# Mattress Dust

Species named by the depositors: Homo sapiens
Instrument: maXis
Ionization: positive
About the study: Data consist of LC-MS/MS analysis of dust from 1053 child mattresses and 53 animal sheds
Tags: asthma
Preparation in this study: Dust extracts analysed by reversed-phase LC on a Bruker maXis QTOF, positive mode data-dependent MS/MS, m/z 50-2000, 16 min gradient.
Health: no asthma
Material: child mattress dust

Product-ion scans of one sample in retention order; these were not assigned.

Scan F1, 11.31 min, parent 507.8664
{"mass": [133.0853, 166.0868, 177.1116, 333.1869, 421.2371, 481.2592],
 "y": [100, 57, 66, 41, 51, 42]}

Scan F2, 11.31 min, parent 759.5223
{"mass": [171.1382, 184.0735, 185.0753, 227.1987, 311.2896, 325.3083, 757.5130, 759.5213],
 "y": [3, 31, 3, 2, 3, 4, 3, 100]}

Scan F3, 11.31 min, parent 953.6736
{"mass": [177.1116, 499.2562, 949.6370, 950.6480, 951.6496, 953.6744],
 "y": [2, 2, 2, 2, 2, 100]}

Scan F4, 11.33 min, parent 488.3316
{"mass": [133.0877, 144.0758, 437.2333, 481.2580, 488.3310],
 "y": [7, 5, 4, 6, 100]}

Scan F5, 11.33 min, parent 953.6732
{"mass": [949.6402, 950.6431, 951.6536, 953.6732],
 "y": [3, 2, 4, 100]}

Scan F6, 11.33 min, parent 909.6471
{"mass": [177.1106, 905.6140, 906.6201, 906.6922, 907.6354, 909.6486],
 "y": [1, 2, 2, 1, 2, 100]}

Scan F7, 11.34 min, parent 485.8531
{"mass": [144.0756, 437.2351, 481.2643],
 "y": [81, 84, 100]}

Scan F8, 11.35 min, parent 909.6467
{"mass": [177.1110, 905.6111, 906.6219, 907.6306, 909.6478],
 "y": [1, 2, 1, 2, 100]}

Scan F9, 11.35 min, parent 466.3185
{"mass": [270.3116, 466.3167],
 "y": [12, 100]}

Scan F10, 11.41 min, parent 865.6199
{"mass": [177.1087, 861.5925, 862.5932, 863.5244, 863.6021, 865.6194],
 "y": [2, 5, 4, 3, 7, 100]}

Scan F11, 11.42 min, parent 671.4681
{"mass": [311.2920, 471.2988, 527.3550, 528.3538, 668.5461, 671.4687],
 "y": [6, 4, 3, 2, 4, 100]}

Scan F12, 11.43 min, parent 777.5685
{"mass": [133.0859, 184.0725, 775.5522, 777.5693],
 "y": [1, 1, 1, 100]}

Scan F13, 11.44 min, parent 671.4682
{"mass": [255.2290, 283.2620, 311.2949, 471.2887, 668.5513, 669.4622, 671.4691],
 "y": [6, 10, 11, 5, 9, 8, 100]}

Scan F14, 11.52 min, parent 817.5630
{"mass": [184.0742, 199.1691, 200.1721, 227.1997, 228.2033, 815.5259, 817.5632],
 "y": [2, 3, 3, 4, 2, 2, 100]}

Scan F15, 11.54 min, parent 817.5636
{"mass": [199.1688, 228.2024, 817.5649],
 "y": [3, 3, 100]}

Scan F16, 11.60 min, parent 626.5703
{"mass": [255.2316, 256.2362, 269.2463, 270.2485, 271.2492, 281.2484, 282.2512, 283.2622, 284.2653, 285.2680, 295.2635, 296.2658, 297.2770, 298.2783, 308.2950, 309.2742, 310.2805, 311.2925, 321.3250, 623.5180, 623.5779, 624.4744, 624.5301, 624.5848, 626.5684],
 "y": [35, 6, 93, 15, 4, 4, 3, 100, 21, 5, 4, 6, 21, 7, 6, 9, 9, 6, 14, 5, 9, 3, 5, 3, 34]}

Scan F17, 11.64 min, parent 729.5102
{"mass": [177.1115, 227.1990, 309.2733, 529.3281, 585.4013, 729.5107],
 "y": [2, 2, 3, 2, 2, 100]}

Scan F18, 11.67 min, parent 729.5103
{"mass": [177.1109, 281.2488, 309.2748, 729.5084],
 "y": [4, 4, 3, 100]}

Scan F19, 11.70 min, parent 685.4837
{"mass": [283.2599, 309.2754, 311.2908, 319.2585, 321.2776, 323.2910, 324.2985, 685.4833],
 "y": [3, 3, 3, 4, 6, 7, 2, 100]}

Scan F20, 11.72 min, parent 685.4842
{"mass": [283.2614, 311.2896, 321.2800, 323.2899, 324.2964, 685.4852],
 "y": [8, 5, 9, 6, 5, 100]}

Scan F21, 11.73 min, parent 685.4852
{"mass": [283.2605, 309.2785, 311.2955, 319.2676, 321.2787, 323.2924, 324.2943, 485.3095, 685.4860],
 "y": [5, 8, 5, 4, 5, 10, 6, 5, 100]}

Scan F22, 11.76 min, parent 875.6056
{"mass": [147.0470, 213.1872, 875.6058],
 "y": [9, 5, 100]}

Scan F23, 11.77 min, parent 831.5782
{"mass": [133.0878, 147.0464, 200.1718, 227.2000, 831.5786],
 "y": [4, 4, 4, 4, 100]}

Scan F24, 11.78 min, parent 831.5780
{"mass": [147.0466, 831.5770],
 "y": [5, 100]}

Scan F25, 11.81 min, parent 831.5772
{"mass": [133.0881, 199.1688, 227.1978, 228.2021, 631.4153, 831.5774],
 "y": [3, 4, 3, 3, 2, 100]}

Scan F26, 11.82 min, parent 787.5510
{"mass": [184.0747, 199.1676, 200.1710, 787.5527],
 "y": [5, 4, 4, 100]}

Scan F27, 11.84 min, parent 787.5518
{"mass": [184.0732, 199.1674, 227.1984, 785.5766, 787.5526],
 "y": [5, 5, 3, 3, 100]}

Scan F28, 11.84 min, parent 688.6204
{"mass": [121.1021, 123.1159, 263.2347, 281.2460, 283.2618, 309.2776, 310.2799, 321.2780, 322.2794, 323.2931, 324.2951, 368.3474, 685.4793, 686.4874, 688.6210],
 "y": [3, 3, 3, 3, 3, 100, 2, 48, 7, 34, 10, 2, 4, 2, 24]}

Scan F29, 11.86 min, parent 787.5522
{"mass": [184.0726, 228.2040, 785.5129, 787.5539],
 "y": [3, 3, 2, 100]}

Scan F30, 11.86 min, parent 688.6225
{"mass": [135.1172, 263.2333, 295.2645, 307.2630, 309.2787, 310.2813, 311.2904, 321.2783, 322.2810, 323.2931, 324.2980, 688.6204],
 "y": [3, 3, 3, 4, 100, 4, 3, 49, 11, 58, 21, 35]}

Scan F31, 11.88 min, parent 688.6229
{"mass": [109.1015, 123.1158, 135.1157, 149.1315, 175.1467, 263.2355, 307.2623, 309.2784, 310.2830, 311.2942, 321.2777, 322.2825, 323.2937, 324.2966, 325.2961, 686.6123, 688.6241],
 "y": [4, 4, 3, 3, 2, 3, 3, 100, 3, 4, 63, 13, 75, 22, 2, 2, 36]}

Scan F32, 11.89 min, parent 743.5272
{"mass": [133.0831, 177.1111, 221.1392, 227.1976, 741.4848, 743.5263],
 "y": [4, 6, 3, 3, 5, 100]}

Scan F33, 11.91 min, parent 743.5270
{"mass": [199.1667, 228.2071, 740.5696, 743.5278],
 "y": [3, 2, 2, 100]}

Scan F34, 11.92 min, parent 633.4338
{"mass": [95.0853, 121.1017, 227.1989, 281.2458, 282.2500, 283.2622, 284.2651, 309.2782, 310.2817, 311.2925, 312.2971, 328.3191, 354.3350, 633.4335],
 "y": [1, 1, 1, 11, 2, 100, 7, 98, 8, 11, 1, 1, 2, 8]}

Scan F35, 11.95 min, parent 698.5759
{"mass": [227.2012, 228.2035, 310.2793, 311.2935, 312.2958, 698.5681],
 "y": [34, 30, 66, 100, 44, 35]}

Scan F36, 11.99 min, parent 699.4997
{"mass": [227.1983, 311.2937, 527.3499, 696.6383, 699.4993],
 "y": [2, 4, 4, 1, 100]}

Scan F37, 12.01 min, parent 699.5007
{"mass": [311.2915, 697.5367, 699.5005],
 "y": [6, 3, 100]}

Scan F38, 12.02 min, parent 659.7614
{"mass": [269.2442, 283.2612, 284.2675, 309.2784, 310.2799, 311.2938, 321.2774, 656.4791, 657.4857, 659.7628],
 "y": [4, 7, 4, 100, 11, 7, 5, 11, 17, 21]}

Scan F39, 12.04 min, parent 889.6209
{"mass": [227.1990, 228.2020, 889.6232],
 "y": [10, 8, 100]}

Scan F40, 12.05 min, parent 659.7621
{"mass": [269.2442, 283.2606, 297.2775, 307.2613, 308.2680, 309.2781, 310.2815, 311.2937, 323.2952, 656.4754, 657.4838, 659.7618],
 "y": [3, 3, 3, 7, 3, 100, 12, 17, 2, 7, 7, 4]}
